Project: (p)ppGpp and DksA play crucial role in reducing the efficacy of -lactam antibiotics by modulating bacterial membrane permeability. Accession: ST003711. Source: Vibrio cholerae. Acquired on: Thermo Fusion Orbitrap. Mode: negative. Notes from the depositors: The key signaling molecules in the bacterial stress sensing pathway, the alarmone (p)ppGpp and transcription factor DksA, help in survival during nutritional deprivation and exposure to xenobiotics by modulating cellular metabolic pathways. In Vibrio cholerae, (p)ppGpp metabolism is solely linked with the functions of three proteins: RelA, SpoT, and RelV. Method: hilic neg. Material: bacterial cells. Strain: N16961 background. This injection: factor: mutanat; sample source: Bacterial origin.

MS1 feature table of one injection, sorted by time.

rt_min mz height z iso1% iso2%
3.77 164.8392 8.9e3 - - -
3.77 631.6118 7.1e3 - - -
3.77 350.0511 7.1e3 - - -
3.77 213.0379 6.0e3 - - -
3.77 301.9363 5.4e3 - - -
3.77 710.7260 4.9e3 - - -
3.77 287.7808 4.9e3 - - -
3.77 312.7339 4.8e3 - - -
3.80 299.9046 2.8e4 - - -
3.80 259.9516 2.4e4 - - -
3.80 319.9073 2.1e4 - - -
3.80 281.9335 1.4e4 - - -
3.80 261.9486 1.3e4 - - -
3.80 193.0717 1.3e4 - - -
3.80 262.7589 1.1e4 - - -
3.80 357.7189 8.7e3 - - -
3.80 283.9306 7.9e3 - - -
3.80 707.5420 7.5e3 - - -
3.80 521.7026 6.9e3 - - -
3.80 373.8372 6.5e3 - - -
3.80 240.9524 5.8e3 - - -
3.80 232.0453 5.5e3 - - -
3.80 209.8535 5.4e3 - - -
3.80 303.9333 5.1e3 - - -
3.80 435.6460 4.9e3 - - -
3.83 335.8813 4.6e4 - - -
3.83 297.9074 3.8e4 - - -
3.83 260.7615 3.8e4 - - -
3.83 333.8841 3.7e4 - - -
3.83 151.0389 2.0e4 - - -
3.83 317.9102 1.9e4 - - -
3.83 248.0193 1.7e4 - - -
3.83 225.9718 1.5e4 - - -
3.83 243.9776 1.5e4 - - -
3.83 309.9337 9.4e3 - - -
3.83 245.9746 9.3e3 - - -
3.83 371.8401 7.7e3 - - -
3.83 108.0214 7.1e3 - - -
3.83 366.7704 7.0e3 - - -
3.83 709.5390 5.9e3 - - -
3.83 617.6353 5.2e3 - - -
3.83 127.0147 5.0e3 - - -
3.83 633.6093 5.0e3 - - -
3.86 120.9276 2.5e4 - - -
3.86 159.0662 2.1e4 - - -
3.86 181.0479 1.1e4 - - -
3.86 391.0212 1.1e4 - - -
3.86 321.9045 7.6e3 - - -
3.86 408.9466 6.6e3 - - -
3.86 85.0041 6.1e3 - - -
3.86 302.7462 4.9e3 - - -
3.89 135.9208 4.7e4 - - -
3.89 106.0409 1.4e4 - - -
3.89 218.0296 9.0e3 - - -
3.89 301.9021 7.6e3 - - -
3.89 336.1586 7.4e3 - - -
3.89 468.2475 6.3e3 - - -
3.89 208.0476 6.2e3 - - -
3.89 211.0013 5.7e3 - - -
3.89 449.7673 5.4e3 - - -
3.89 158.9389 5.1e3 - - -
3.89 112.9991 4.6e3 - - -
3.89 224.9782 4.5e3 - - -
3.92 348.9254 7.2e3 - - -
3.92 691.5678 5.6e3 - - -
3.92 180.0526 5.3e3 - - -
3.92 285.2712 5.0e3 - - -
3.92 267.2331 4.7e3 - - -
3.92 85.9994 4.6e3 - - -
3.92 404.9523 4.6e3 - - -
3.95 144.0664 2.1e4 - - -
3.95 200.0564 1.5e4 - - -
3.95 266.0897 1.4e4 - - -
3.95 121.0390 5.6e3 - - -
3.95 196.0476 4.7e3 - - -
3.95 452.8645 4.7e3 - - -
3.98 112.8959 3.0e4 - - -
3.98 320.9731 1.8e4 - - -
3.98 186.8285 1.2e4 - - -
3.98 276.8249 1.2e4 - - -
3.98 93.0456 1.1e4 - - -
3.98 285.7834 9.4e3 - - -
3.98 166.8605 8.4e3 - - -
3.98 180.0162 7.5e3 - - -
3.98 127.0399 5.7e3 - - -
3.98 130.0508 5.6e3 - - -
3.98 213.1245 5.5e3 - - -
4.01 257.1508 3.4e4 - - -
4.01 121.9439 1.3e4 - - -
4.01 343.0203 1.2e4 - - -
4.01 303.0020 1.1e4 - - -
4.01 136.9966 6.7e3 - - -
4.01 673.4635 5.7e3 - - -
4.01 396.9027 5.6e3 - - -
4.01 470.5798 5.2e3 - - -
4.01 141.0555 4.7e3 - - -
4.01 326.7520 4.6e3 - - -
4.04 162.9398 1.3e4 - - -
4.04 283.7862 8.3e3 - - -
4.04 470.8357 8.0e3 - - -
4.04 329.0048 7.8e3 - - -
4.04 540.7739 7.3e3 - - -
4.04 345.9950 6.9e3 - - -
4.04 182.0319 6.7e3 - - -
4.04 216.9078 6.0e3 - - -
4.04 340.7287 5.9e3 - - -
4.04 614.7061 5.7e3 - - -
4.04 618.7008 5.5e3 - - -
4.04 972.1349 5.5e3 - - -
4.04 600.7301 5.3e3 - - -
4.04 450.8673 4.9e3 - - -
4.04 274.8667 4.7e3 - - -
4.04 416.8476 4.7e3 - - -
4.07 318.9759 5.1e4 - - -
4.07 468.8384 1.5e4 - - -
4.07 466.8411 1.3e4 - - -
4.07 201.0769 1.2e4 - - -
4.07 113.0606 7.5e3 - - -
4.07 374.8020 6.1e3 - - -
4.07 526.7970 5.2e3 - - -
4.10 199.0724 1.7e4 - - -
4.10 542.7712 1.1e4 - - -
4.10 310.8982 8.8e3 - - -
4.10 376.9346 8.0e3 - - -
4.10 342.7259 7.1e3 - - -
4.10 154.0369 6.8e3 - - -
4.10 250.9732 6.4e3 - - -
4.10 363.1201 6.3e3 - - -
4.10 690.6363 5.2e3 - - -
4.10 169.0869 4.8e3 - - -
4.10 125.9287 4.6e3 - - -
4.13 392.9085 1.8e4 - - -
4.13 394.9056 1.6e4 - - -
4.13 688.3836 1.3e4 - - -
4.13 986.1113 8.0e3 - - -
4.13 286.8537 7.2e3 - - -
4.13 782.2848 6.6e3 - - -
4.13 616.7038 6.6e3 - - -
4.13 145.9496 5.8e3 - - -
4.13 152.9957 4.7e3 - - -
4.13 114.9339 4.7e3 - - -
4.16 146.9658 2.0e4 - - -
4.16 266.7961 1.4e4 - - -
4.16 162.8421 1.2e4 - - -
4.16 544.7686 9.0e3 - - -
4.16 394.6501 7.9e3 - - -
4.16 384.8308 7.1e3 - - -
4.16 236.1055 4.6e3 - - -
4.19 213.0172 1.7e4 - - -
4.19 346.9283 9.4e3 - - -
4.19 104.9537 8.0e3 - - -
4.19 673.9656 5.4e3 - - -
4.19 692.6338 4.6e3 - - -
4.22 184.8314 3.0e4 - - -
4.22 102.9566 2.3e4 - - -
4.22 259.8163 1.5e4 - - -
4.22 404.6324 1.5e4 - - -
4.22 300.8693 1.3e4 - - -
4.22 164.8393 1.2e4 - - -
4.22 686.3868 8.1e3 - - -
4.22 192.9586 5.4e3 - - -
4.22 124.0014 5.3e3 - - -
4.22 93.0092 4.9e3 - - -
4.25 540.5178 1.5e4 - - -
4.25 630.4247 1.4e4 - - -
4.25 359.7160 1.2e4 - - -
4.25 278.8222 9.1e3 - - -
4.25 634.4195 8.6e3 - - -
4.25 612.4542 7.8e3 - - -
4.25 170.0238 7.4e3 - - -
4.25 343.0000 7.1e3 - - -
4.25 136.8630 6.7e3 - - -
4.25 398.8464 6.2e3 - - -
4.25 376.7993 6.2e3 - - -
4.25 215.0143 6.1e3 - - -
4.25 352.7548 5.9e3 - - -
4.25 302.7462 5.9e3 - - -
4.25 284.8954 5.4e3 - - -
4.25 160.9354 5.3e3 - - -
4.25 992.1030 5.3e3 - - -
4.25 687.4794 5.2e3 - - -
4.28 119.9468 4.0e4 - - -
4.28 370.2349 2.0e4 - - -
4.28 240.7933 1.7e4 - - -
4.28 558.4894 1.7e4 - - -
4.28 464.5876 1.5e4 - - -
4.28 320.7175 1.3e4 - - -
4.28 292.8378 9.1e3 - - -
4.28 242.0784 8.0e3 - - -
4.28 762.3166 7.1e3 - - -
4.28 598.4776 6.2e3 - - -
4.28 356.7416 5.9e3 - - -
4.28 226.9367 5.5e3 - - -
4.28 344.7231 5.1e3 - - -
4.28 326.1104 4.7e3 - - -
4.28 524.5445 4.7e3 - - -
4.28 585.5085 4.6e3 - - -
4.31 256.7672 4.8e4 - - -
4.31 182.8345 3.4e4 - - -
4.31 408.6269 2.5e4 - - -
